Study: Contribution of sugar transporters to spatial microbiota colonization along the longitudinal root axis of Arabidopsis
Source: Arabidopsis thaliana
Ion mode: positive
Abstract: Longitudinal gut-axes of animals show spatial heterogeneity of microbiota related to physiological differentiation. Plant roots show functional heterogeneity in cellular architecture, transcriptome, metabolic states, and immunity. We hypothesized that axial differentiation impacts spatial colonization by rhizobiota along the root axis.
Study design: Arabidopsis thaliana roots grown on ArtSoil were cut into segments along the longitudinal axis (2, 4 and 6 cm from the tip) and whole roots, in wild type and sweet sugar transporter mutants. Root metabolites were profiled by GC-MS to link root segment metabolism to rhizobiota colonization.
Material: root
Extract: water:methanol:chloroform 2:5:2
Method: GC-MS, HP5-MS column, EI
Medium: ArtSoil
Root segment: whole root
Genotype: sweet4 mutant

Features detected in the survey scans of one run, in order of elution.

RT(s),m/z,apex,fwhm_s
421,219.0,3.8e3,2
421,175.0,2.4e3,2
421,173.0,3.0e3,2
421,145.0,3.5e3,2
421,204.1,2.8e3,1
423,125.0,8.3e3,1
423,60.1,2.2e3,1
423,169.0,6.0e3,1
423,95.0,2.5e3,2
423,225.0,3.2e3,1
425,150.0,7.7e3,1
425,121.9,2.3e3,1
425,151.0,2.4e3,2
428,99.0,8.6e3,2
428,189.0,7.0e3,2
428,129.0,4.4e3,2
428,144.0,1.8e4,2
428,61.0,1.8e4,2
428,71.1,1.7e4,2
428,158.0,1.3e4,2
428,188.0,1.2e4,2
428,176.0,1.1e4,2
428,85.1,1.0e4,2
428,113.0,7.4e3,2
428,114.0,7.0e3,2
428,151.0,6.7e3,1
428,137.0,2.3e3,2
429,177.0,5.3e3,2
429,219.1,5.3e3,1
429,267.0,1.7e4,1
430,355.1,2.0e4,1
430,81.0,6.7e3,1
430,111.0,5.9e3,1
430,98.0,3.4e3,2
430,112.0,3.2e3,2
431,113.1,7.2e3,2
431,143.0,5.9e3,4
431,84.1,4.0e3,3
433,101.0,9.3e3,1
433,129.0,5.8e3,2
433,160.1,3.4e3,1
433,116.1,5.8e3,1
433,173.0,4.8e3,1
433,111.0,3.6e3,2
436,137.0,3.8e3,2
437,146.1,1.0e4,2
437,103.0,7.9e3,2
437,129.0,3.5e3,2
437,142.0,2.5e3,2
437,188.1,1.1e4,1
437,170.1,6.8e3,2
437,70.0,6.5e3,2
437,171.1,4.3e3,2
437,96.0,2.4e3,2
437,104.0,2.2e3,3
437,128.0,2.1e3,2
437,165.0,3.2e3,2
437,355.1,5.2e3,2
437,266.9,4.2e3,2
437,152.0,5.4e3,2
437,167.0,2.6e3,1
440,71.1,1.5e4,2
440,85.1,1.1e4,2
440,99.1,4.3e3,1
440,191.0,3.3e3,1
443,201.1,2.2e3,2
444,187.1,1.6e4,1
444,117.0,9.3e3,2
445,128.1,2.1e4,2
445,267.0,3.0e3,1
446,355.0,3.2e3,1
446,115.0,3.3e3,2
446,159.0,2.5e3,1
447,188.1,1.9e4,1
447,114.1,9.0e3,2
447,133.0,8.1e3,2
447,231.1,4.0e3,2
447,189.0,3.7e3,2
447,102.0,2.9e3,2
447,116.0,2.3e3,3
448,150.0,3.5e3,2
448,105.0,3.4e3,3
448,136.0,3.1e3,2
448,104.0,2.8e3,2
448,195.1,1.1e4,1
448,106.0,1.1e4,2
448,178.0,5.9e3,1
448,82.6,5.3e3,1
448,117.0,5.2e3,3
448,179.0,2.7e3,3
448,80.0,2.6e3,24
451,172.1,4.4e3,2
451,89.0,3.4e3,2
451,103.0,9.0e3,3
451,193.0,2.7e3,2
451,265.0,1.8e4,1
451,249.0,9.7e3,1
451,191.0,5.3e3,2
451,189.0,4.2e3,2
451,250.0,3.0e3,1
451,285.0,2.4e3,2
451,205.0,2.3e3,1
451,207.0,1.7e4,1
451,74.1,1.2e4,2
451,170.1,7.2e3,2
451,251.0,4.7e3,1
451,142.0,3.3e3,2
451,171.1,2.5e3,2
451,353.0,2.1e3,2
452,146.1,1.2e4,2
452,188.1,8.1e3,1
452,187.1,6.6e3,1
453,97.0,4.9e3,2
453,68.1,3.2e3,2
454,109.0,3.1e3,2
454,82.0,2.4e3,2
454,135.0,1.3e4,2
454,195.0,1.3e4,1
454,98.1,1.2e4,2
454,89.0,6.6e3,2
454,119.0,4.5e3,2
454,137.0,3.6e3,2
454,115.0,3.2e3,2
454,167.0,3.1e3,1
454,225.0,3.1e3,1
454,121.0,2.7e3,2
454,210.0,2.4e3,1
454,180.9,3.4e3,1
456,166.0,2.3e3,2
456,151.0,3.0e3,1
461,116.0,4.3e3,2
461,103.0,1.1e4,2
461,86.0,7.9e3,2
461,146.1,6.4e3,2
461,100.0,6.1e3,2
461,191.0,5.4e3,2
461,104.0,5.3e3,2
461,101.1,3.5e3,2
461,171.0,2.9e3,2
461,204.0,2.5e3,1
461,218.1,1.0e4,1
461,117.0,7.1e3,2
461,80.5,5.6e3,1
461,119.0,4.9e3,2
462,253.0,1.8e4,1
462,225.0,6.9e3,1
462,227.0,5.0e3,1
462,180.9,2.5e3,1
462,237.0,5.5e3,1
462,268.0,2.1e3,2
463,216.1,7.8e3,1
463,172.0,3.7e3,1
463,188.1,7.4e3,1
463,231.0,3.1e3,1
464,67.0,3.5e3,2
464,68.1,2.9e3,2
464,126.1,1.3e4,2
464,83.1,1.2e4,2
464,141.1,1.1e4,2
464,97.1,7.3e3,2
464,140.1,4.9e3,2
464,111.1,2.1e3,2
464,82.1,3.4e3,2
464,96.0,2.2e3,2
468,201.1,3.1e3,2
469,112.1,1.2e4,2
469,181.0,8.4e3,2
469,82.0,2.3e3,2
470,169.0,2.3e3,2
471,233.0,2.4e3,2
472,85.1,1.3e4,2
472,89.0,2.1e3,2
473,126.0,9.9e3,5
473,139.0,5.4e3,2
473,98.1,6.8e3,2
473,140.0,2.5e3,3
474,99.1,5.7e3,2
474,113.1,5.6e3,2
474,112.1,5.3e3,2
474,102.0,2.4e3,2
475,95.0,2.6e3,4
476,63.0,4.1e3,2
476,88.0,2.9e3,2
476,109.0,2.3e3,2
476,285.1,1.3e4,1
476,118.0,6.7e3,2
476,91.0,6.1e3,2
476,116.0,4.9e3,2
476,108.0,4.8e3,2
476,143.0,4.3e3,2
476,195.0,2.7e3,1
476,198.0,2.6e3,1
476,232.0,2.4e3,1
476,117.0,1.1e4,2
476,132.0,6.5e3,2
476,83.1,4.1e3,2
476,145.0,2.2e3,1
476,215.1,8.7e3,2
478,264.9,2.1e3,2
478,281.1,2.1e4,1
